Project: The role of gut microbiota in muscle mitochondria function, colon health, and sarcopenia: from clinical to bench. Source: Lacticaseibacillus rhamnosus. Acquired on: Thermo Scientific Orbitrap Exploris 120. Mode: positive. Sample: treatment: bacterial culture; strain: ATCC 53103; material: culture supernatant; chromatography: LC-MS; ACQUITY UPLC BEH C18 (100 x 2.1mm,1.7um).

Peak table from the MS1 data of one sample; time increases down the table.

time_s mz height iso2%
96 932.6 9.3e5 -
96 196.1 8.7e5 -
96 481.8 7.8e5 -
96 700.1 6.8e5 -
96 652.4 6.5e5 -
96 814.5 5.2e5 -
96 728.1 5.0e5 -
96 691.8 5.0e5 -
96 1039.2 4.7e5 -
97 252.1 4.8e5 -
97 456.8 6.7e5 -
97 146.1 6.6e5 -
97 706.1 6.1e5 -
97 108.1 5.6e5 -
97 1046.1 4.6e5 -
98 1025.2 7.5e6 -
98 214.1 6.7e6 -
98 511.8 6.7e6 -
98 1024.7 6.7e6 -
98 680.4 4.0e6 -
98 665.4 2.8e6 -
98 688.8 2.6e6 -
98 688.4 2.4e6 -
98 230.1 2.1e6 -
98 156.1 2.0e6 -
98 641.8 2.0e6 -
98 989.3 1.9e6 -
98 989.6 1.7e6 -
98 989.1 1.2e6 -
98 1004.7 1.2e6 -
98 915.1 1.1e6 -
98 76.6 1.1e6 -
98 1018.3 1.1e6 -
98 954.1 1.0e6 -
98 578.3 1.0e6 -
98 988.0 9.3e5 -
98 481.3 8.6e5 -
98 265.1 7.9e5 -
98 954.6 7.5e5 -
98 979.3 6.6e5 -
